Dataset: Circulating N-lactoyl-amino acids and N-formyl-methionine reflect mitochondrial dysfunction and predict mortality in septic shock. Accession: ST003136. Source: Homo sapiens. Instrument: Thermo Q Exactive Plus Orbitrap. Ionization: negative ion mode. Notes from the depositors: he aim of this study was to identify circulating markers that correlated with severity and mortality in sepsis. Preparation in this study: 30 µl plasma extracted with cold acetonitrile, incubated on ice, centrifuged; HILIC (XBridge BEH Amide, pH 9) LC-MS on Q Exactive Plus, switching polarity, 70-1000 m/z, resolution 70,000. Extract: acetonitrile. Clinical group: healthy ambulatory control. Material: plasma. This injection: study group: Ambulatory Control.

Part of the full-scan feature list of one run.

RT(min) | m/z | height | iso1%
1.46 | 224.062 | 1.6e7 | -
1.46 | 199.170 | 1.4e7 | 13
1.46 | 146.908 | 1.1e7 | -
1.46 | 148.907 | 5.0e6 | -
1.46 | 115.040 | 3.5e6 | 8
1.46 | 144.045 | 2.9e6 | 9
1.46 | 147.947 | 2.4e6 | -
1.46 | 197.155 | 1.9e6 | 12
1.46 | 223.798 | 1.7e6 | -
1.46 | 132.868 | 1.6e6 | -
1.46 | 225.070 | 1.6e6 | 22
1.46 | 295.228 | 1.4e6 | 20
1.46 | 221.801 | 1.3e6 | -
1.46 | 225.060 | 1.3e6 | -
1.46 | 149.945 | 1.1e6 | -
1.46 | 297.243 | 1.0e6 | -
1.46 | 225.796 | 8.9e5 | -
1.47 | 114.936 | 1.1e7 | -
1.47 | 101.061 | 4.2e6 | -
1.47 | 155.874 | 2.1e6 | -
1.47 | 195.139 | 1.4e6 | 12
1.47 | 157.872 | 9.6e5 | -
1.47 | 73.030 | 9.4e5 | -
1.49 | 205.123 | 1.8e7 | 15
1.49 | 159.118 | 1.4e7 | 14
1.49 | 171.139 | 7.1e6 | 11
1.49 | 864.576 | 2.4e6 | 53
1.49 | 125.900 | 1.9e6 | -
1.49 | 130.931 | 1.7e6 | -
1.51 | 293.176 | 1.3e7 | 18
1.51 | 183.139 | 3.1e6 | 12
1.51 | 840.576 | 3.1e6 | 47
1.51 | 157.087 | 2.6e6 | 9
1.51 | 193.123 | 1.8e6 | 16
1.51 | 137.024 | 1.7e6 | 9
1.53 | 748.529 | 1.5e6 | 49
1.53 | 746.513 | 1.3e6 | 42
1.53 | 762.508 | 1.2e6 | 48
1.53 | 722.513 | 1.1e6 | 47
1.53 | 750.544 | 1.1e6 | 41
1.53 | 593.479 | 9.9e5 | 42
1.55 | 816.577 | 5.6e6 | 46
1.55 | 169.123 | 2.5e6 | 11
1.55 | 283.109 | 2.4e6 | 17
1.55 | 157.102 | 1.2e6 | 13
1.55 | 844.607 | 1.1e6 | 52
1.57 | 157.123 | 6.2e6 | 10
1.57 | 180.103 | 2.6e6 | 12
1.57 | 246.075 | 1.1e6 | 22
1.59 | 185.118 | 5.7e6 | 11
1.59 | 187.134 | 5.2e6 | 11
1.59 | 167.035 | 2.6e6 | 8
1.59 | 124.991 | 1.5e6 | -
1.59 | 213.150 | 1.2e6 | 14
1.59 | 167.108 | 1.1e6 | 12
1.61 | 143.108 | 2.0e7 | 9
1.61 | 165.092 | 9.7e6 | 11
1.61 | 885.550 | 1.4e6 | 53
1.61 | 183.103 | 9.3e5 | -
1.61 | 107.050 | 8.9e5 | -
1.63 | 182.046 | 3.1e6 | 9
1.65 | 129.056 | 9.7e7 | 7
1.69 | 582.378 | 9.8e6 | 30
1.69 | 565.363 | 1.4e6 | 30
1.71 | 580.363 | 7.0e6 | 33
1.71 | 602.347 | 2.1e6 | 36
1.71 | 254.623 | 1.5e6 | 30
1.71 | 563.347 | 1.2e6 | 28
1.73 | 578.347 | 9.2e6 | 31
1.73 | 561.331 | 1.5e6 | 34
1.75 | 554.347 | 3.6e7 | 28
1.75 | 537.331 | 6.5e6 | 28
1.75 | 87.009 | 2.2e6 | -
1.75 | 480.309 | 1.6e6 | 27
1.75 | 524.278 | 1.2e6 | 26
1.75 | 557.321 | 1.0e6 | 27
1.77 | 500.279 | 1.2e6 | 25
1.79 | 87.009 | 4.7e6 | -
1.79 | 90.019 | 3.5e6 | -
1.79 | 552.331 | 9.5e5 | 30
1.79 | 478.294 | 8.6e5 | 30
1.81 | 179.057 | 1.4e7 | 8
1.81 | 114.020 | 1.3e6 | 6
1.81 | 141.092 | 9.6e5 | -
1.83 | 129.031 | 2.1e6 | 5
1.83 | 476.278 | 1.9e6 | 24
1.85 | 87.009 | 5.0e6 | 3
1.85 | 90.019 | 3.9e6 | -
1.85 | 452.279 | 9.1e5 | 24
1.91 | 211.084 | 1.7e6 | 10
1.91 | 283.109 | 1.3e6 | 18
1.95 | 115.040 | 1.6e7 | 6
1.95 | 254.982 | 1.2e6 | 7
2.01 | 115.076 | 2.1e6 | 7
2.03 | 141.017 | 2.7e6 | -
2.03 | 165.056 | 1.2e6 | 9
2.09 | 80.917 | 1.4e7 | -
2.09 | 78.919 | 1.3e7 | -
2.13 | 80.917 | 1.6e7 | -
2.15 | 180.842 | 2.2e6 | -
2.15 | 178.844 | 2.1e6 | -
2.15 | 140.919 | 2.1e6 | 2
2.17 | 80.917 | 1.6e7 | -
2.17 | 78.919 | 1.4e7 | -
2.17 | 72.993 | 1.2e6 | -
2.19 | 101.025 | 1.6e6 | -
2.21 | 178.844 | 2.1e6 | -
2.21 | 121.029 | 2.1e6 | 7
2.23 | 80.917 | 1.2e7 | -
2.29 | 141.017 | 3.0e6 | -
2.31 | 101.025 | 2.3e6 | 5
2.31 | 107.050 | 1.8e6 | -
2.33 | 578.347 | 3.3e6 | 30
2.33 | 131.071 | 3.0e6 | -
2.35 | 554.347 | 1.3e7 | 30
2.35 | 267.124 | 1.7e6 | 15
2.37 | 537.331 | 2.1e6 | 27
2.39 | 129.019 | 1.6e6 | 5
2.41 | 141.017 | 3.2e6 | -
2.41 | 174.056 | 1.1e6 | 10
2.43 | 476.278 | 1.4e6 | 26
2.53 | 165.042 | 3.8e6 | 6
2.55 | 115.040 | 1.2e6 | 6
2.55 | 87.009 | 1.0e6 | -
2.57 | 94.981 | 2.8e6 | -
2.57 | 75.009 | 2.0e6 | 2
2.57 | 172.958 | 1.4e6 | -
2.57 | 195.066 | 1.4e6 | 10
2.57 | 218.031 | 1.1e6 | 4
2.57 | 165.056 | 1.0e6 | 9
2.57 | 119.017 | 9.1e5 | 5
2.60 | 116.929 | 1.9e6 | -
2.60 | 103.004 | 1.4e6 | 3
2.60 | 155.002 | 9.3e5 | 3
2.60 | 85.005 | 9.3e5 | -
2.62 | 448.307 | 2.4e6 | 27
2.62 | 232.029 | 1.1e6 | 9
2.66 | 87.009 | 2.7e7 | 3
2.66 | 90.019 | 2.2e7 | 0
2.66 | 197.068 | 2.6e6 | 8
2.79 | 293.055 | 1.0e6 | 12
2.85 | 118.059 | 1.3e6 | 11
2.89 | 117.056 | 2.2e7 | 0
2.89 | 83.025 | 1.2e6 | -
2.95 | 271.112 | 9.6e6 | 13
2.95 | 141.017 | 3.8e6 | -
2.95 | 133.051 | 9.8e5 | 6
3.11 | 141.017 | 4.2e6 | 5
3.17 | 94.925 | 5.7e6 | -
3.17 | 150.887 | 1.1e6 | -
3.19 | 191.020 | 1.2e7 | 8
3.19 | 135.031 | 4.6e6 | 5
3.19 | 152.884 | 1.0e6 | -
3.21 | 279.039 | 9.9e7 | 10
3.21 | 129.019 | 9.8e6 | 6
3.21 | 92.928 | 8.9e6 | -
3.21 | 134.895 | 3.5e6 | -
3.21 | 294.993 | 8.7e5 | 6
3.23 | 243.063 | 1.1e7 | 9
3.23 | 178.051 | 1.0e7 | 9
3.23 | 96.970 | 1.4e6 | -
3.23 | 267.109 | 1.1e6 | 13
3.23 | 136.892 | 1.1e6 | -
3.23 | 238.049 | 1.0e6 | 14
3.25 | 112.052 | 3.1e7 | 5
3.25 | 111.020 | 1.3e6 | 5
3.25 | 268.801 | 8.5e5 | -
3.27 | 239.093 | 2.9e7 | 14
3.27 | 148.028 | 1.5e7 | 4
3.27 | 92.928 | 8.3e6 | -
3.27 | 397.150 | 1.8e6 | 21
3.27 | 195.103 | 1.2e6 | 9
3.27 | 263.064 | 9.9e5 | -
3.27 | 117.019 | 9.0e5 | 5
3.29 | 181.051 | 9.3e6 | 10
3.29 | 162.842 | 1.5e6 | -
3.29 | 164.840 | 1.4e6 | -
3.41 | 281.055 | 3.3e6 | 10
3.45 | 157.037 | 2.1e6 | 4
3.47 | 89.025 | 1.8e6 | -
3.58 | 89.025 | 3.0e6 | -
3.62 | 462.177 | 1.7e6 | 23
3.62 | 198.954 | 1.1e6 | -
3.66 | 106.059 | 8.9e5 | -
3.68 | 263.104 | 4.6e6 | 14
3.68 | 168.030 | 1.7e6 | 8
3.68 | 261.007 | 1.0e6 | 8
3.68 | 72.943 | 9.5e5 | -
3.68 | 70.946 | 8.9e5 | -
3.70 | 102.020 | 2.6e6 | 7
3.70 | 393.156 | 1.3e6 | 19
3.70 | 116.035 | 9.4e5 | 9
3.70 | 117.019 | 9.0e5 | 6
3.72 | 106.059 | 2.8e7 | 5
3.72 | 103.040 | 1.9e7 | 5
3.72 | 124.991 | 1.8e7 | 2
3.72 | 89.025 | 6.3e6 | 3
3.72 | 92.035 | 3.9e6 | -
3.72 | 75.009 | 2.7e6 | 3
3.72 | 101.025 | 2.5e6 | 4
